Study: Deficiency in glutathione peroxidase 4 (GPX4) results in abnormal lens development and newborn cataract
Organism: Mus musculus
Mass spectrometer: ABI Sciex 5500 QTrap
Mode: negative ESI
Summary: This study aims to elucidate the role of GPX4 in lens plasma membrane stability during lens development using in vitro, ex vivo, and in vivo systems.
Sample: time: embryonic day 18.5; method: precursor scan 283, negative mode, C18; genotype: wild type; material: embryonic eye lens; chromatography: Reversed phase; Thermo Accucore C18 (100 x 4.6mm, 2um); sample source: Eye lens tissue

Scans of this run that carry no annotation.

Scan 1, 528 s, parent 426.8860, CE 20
Mass & RelativeIntensity \\
406.9226 & 999 \\
386.9392 & 636 \\
366.9435 & 418 \\
346.9202 & 352 \\
323.0085 & 294 \\
283.0407 & 266 \\
263.0100 & 259 \\
318.9895 & 259 \\
302.9870 & 211 \\
306.9864 & 211 \\
342.9445 & 159 \\
326.9329 & 152 \\
347.3174 & 145 \\
362.9429 & 131 \\
300.8917 & 117 \\
316.9700 & 104 \\
341.0056 & 104 \\
320.9750 & 100 \\
409.1318 & 100 \\
338.9409 & 97 \\
358.9773 & 93 \\
171.0500 & 83 \\
242.9933 & 79 \\
254.9931 & 76 \\
378.9312 & 76 \\
299.0125 & 69 \\
348.9460 & 66 \\
273.1875 & 48 \\

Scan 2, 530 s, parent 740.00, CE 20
Mass & RelativeIntensity \\
573.9454 & 999 \\
466.9587 & 918 \\
495.9467 & 897 \\
535.9727 & 754 \\
469.9583 & 734 \\
555.8864 & 653 \\
719.9037 & 632 \\
489.8550 & 612 \\
559.8250 & 530 \\
615.8818 & 530 \\
659.8844 & 530 \\
351.9969 & 490 \\
531.9193 & 469 \\
619.9138 & 449 \\
418.9500 & 428 \\
455.9464 & 428 \\
505.9045 & 428 \\
599.7545 & 428 \\
467.9167 & 408 \\
679.8000 & 388 \\
699.8500 & 388 \\
456.2000 & 367 \\
463.9250 & 367 \\
567.0000 & 367 \\
528.9631 & 347 \\
312.9950 & 326 \\
339.8937 & 326 \\
485.9667 & 326 \\

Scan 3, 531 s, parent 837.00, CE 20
Mass & RelativeIntensity \\
663.3653 & 999 \\
466.9810 & 749 \\
672.9611 & 660 \\
664.3184 & 597 \\
568.8838 & 562 \\
359.1100 & 553 \\
796.9188 & 544 \\
662.3519 & 517 \\
756.8571 & 517 \\
584.8750 & 508 \\
512.9639 & 464 \\
524.9091 & 446 \\
692.8386 & 437 \\
736.8262 & 437 \\
422.9462 & 428 \\
716.8250 & 428 \\
332.9615 & 410 \\
632.9065 & 410 \\
656.9472 & 410 \\
732.7828 & 410 \\
382.9429 & 401 \\
460.9000 & 392 \\
543.1175 & 392 \\
468.9115 & 384 \\
538.9542 & 384 \\
572.8853 & 384 \\
688.8000 & 375 \\
474.9152 & 366 \\

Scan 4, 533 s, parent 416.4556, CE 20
Mass & RelativeIntensity \\
396.9280 & 999 \\
356.9491 & 833 \\
376.9326 & 764 \\
332.9732 & 568 \\
316.9943 & 500 \\
312.9657 & 402 \\
292.9631 & 379 \\
398.8914 & 379 \\
328.9621 & 304 \\
272.9940 & 258 \\
336.8969 & 241 \\
306.9583 & 236 \\
352.8103 & 236 \\
275.0000 & 207 \\
349.0143 & 207 \\
372.9469 & 201 \\
142.9688 & 190 \\
159.0917 & 184 \\
330.9952 & 172 \\
265.0409 & 161 \\
232.9611 & 155 \\
338.9600 & 155 \\
368.9500 & 138 \\
308.9708 & 132 \\
352.9719 & 132 \\
252.9615 & 126 \\
314.9633 & 126 \\
249.0250 & 121 \\

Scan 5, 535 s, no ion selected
Mass & RelativeIntensity \\
406.8261 & 999 \\
472.0000 & 521 \\
401.1379 & 478 \\
411.6667 & 348 \\
508.8462 & 217 \\

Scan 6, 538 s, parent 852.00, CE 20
Mass & RelativeIntensity \\
788.6000 & 999 \\
566.0682 & 533 \\
507.8667 & 444 \\
647.8500 & 444 \\
703.8800 & 333 \\
800.8500 & 333 \\
791.9667 & 311 \\
767.8800 & 266 \\
771.9300 & 266 \\
621.9218 & 244 \\
591.8000 & 200 \\
639.2000 & 200 \\
811.9357 & 200 \\
527.9053 & 155 \\
671.8118 & 155 \\
410.9800 & 133 \\
494.9200 & 133 \\
534.8500 & 133 \\
576.9357 & 133 \\
771.7714 & 133 \\
413.9182 & 111 \\
645.8077 & 111 \\
793.9318 & 111 \\
305.9250 & 89 \\
519.8500 & 89 \\
614.8600 & 89 \\
619.9250 & 89 \\
310.9643 & 67 \\

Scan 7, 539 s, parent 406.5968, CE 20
Mass & RelativeIntensity \\
386.9531 & 999 \\
366.9519 & 918 \\
346.9336 & 903 \\
284.2301 & 642 \\
319.0033 & 610 \\
326.9824 & 523 \\
300.9939 & 414 \\
303.0031 & 389 \\
306.9455 & 318 \\
338.9589 & 308 \\
139.0436 & 273 \\
323.0156 & 231 \\
321.0543 & 209 \\
274.8889 & 196 \\
388.9935 & 196 \\
298.9739 & 189 \\
340.9536 & 161 \\
292.8913 & 154 \\
359.0440 & 144 \\
388.1517 & 144 \\
255.0175 & 138 \\
342.9350 & 122 \\
317.0526 & 119 \\
334.8900 & 119 \\
282.9333 & 106 \\
262.9921 & 103 \\
113.0024 & 100 \\
170.9750 & 90 \\

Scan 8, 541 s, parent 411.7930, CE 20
Mass & RelativeIntensity \\
351.9133 & 999 \\
391.9621 & 893 \\
371.9456 & 868 \\
311.9300 & 696 \\
332.0167 & 447 \\
175.0536 & 368 \\
308.0389 & 342 \\
310.0750 & 315 \\
250.1250 & 210 \\
348.9688 & 197 \\
154.9937 & 184 \\
238.9882 & 184 \\
195.0342 & 158 \\
260.0000 & 158 \\
306.0750 & 158 \\
324.2800 & 158 \\
344.0125 & 145 \\
327.9562 & 131 \\
323.0100 & 118 \\
227.0375 & 105 \\
303.9600 & 105 \\
195.2300 & 79 \\
211.9600 & 53 \\
323.9000 & 53 \\
326.0500 & 53 \\
345.9250 & 53 \\

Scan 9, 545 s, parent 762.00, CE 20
Mass & RelativeIntensity \\
716.2164 & 999 \\
561.5839 & 982 \\
641.9363 & 541 \\
661.9065 & 491 \\
741.8661 & 466 \\
402.8543 & 425 \\
541.8960 & 416 \\
701.8836 & 416 \\
563.5397 & 316 \\
517.9056 & 308 \\
621.8625 & 275 \\
418.8923 & 250 \\
681.8448 & 250 \\
450.0350 & 241 \\
471.9400 & 241 \\
374.0500 & 233 \\
512.0062 & 208 \\
298.0600 & 200 \\
351.2333 & 200 \\
464.0250 & 200 \\
477.9000 & 200 \\
563.9500 & 200 \\
656.0182 & 200 \\
721.9281 & 191 \\
415.9235 & 183 \\
559.5136 & 183 \\
537.9000 & 175 \\
561.8778 & 175 \\

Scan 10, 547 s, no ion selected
Mass & RelativeIntensity \\
484.4286 & 999 \\
464.5000 & 799 \\

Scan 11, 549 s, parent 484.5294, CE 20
Mass & RelativeIntensity \\
438.2580 & 999 \\
382.2051 & 945 \\
464.9044 & 412 \\
311.0822 & 330 \\
300.9604 & 326 \\
340.9488 & 326 \\
381.2196 & 304 \\
404.9855 & 290 \\
444.9217 & 269 \\
424.8959 & 244 \\
352.8800 & 211 \\
380.9300 & 183 \\
360.9519 & 172 \\
356.9365 & 168 \\
384.9518 & 165 \\
376.9500 & 150 \\
320.9500 & 140 \\
364.9477 & 136 \\
379.0273 & 129 \\
338.9708 & 122 \\
421.0258 & 122 \\
423.2061 & 122 \\
332.9433 & 111 \\
358.8750 & 107 \\
298.9591 & 100 \\
296.9118 & 90 \\
374.8289 & 90 \\
275.0000 & 86 \\

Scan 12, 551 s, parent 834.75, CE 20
Mass & RelativeIntensity \\
535.1155 & 999 \\
655.1223 & 876 \\
624.1599 & 720 \\
550.1526 & 483 \\
522.8722 & 475 \\
418.9572 & 426 \\
654.1268 & 417 \\
713.1934 & 401 \\
536.2214 & 393 \\
550.9281 & 377 \\
610.9195 & 368 \\
570.8729 & 360 \\
690.8079 & 360 \\
639.1000 & 352 \\
694.9321 & 352 \\
754.9021 & 344 \\
350.8975 & 327 \\
594.8550 & 327 \\
490.9000 & 303 \\
324.9917 & 295 \\
532.9111 & 295 \\
366.9500 & 278 \\
327.0333 & 270 \\
414.9500 & 270 \\
549.0344 & 270 \\
606.3000 & 270 \\
661.3000 & 270 \\
341.0050 & 262 \\
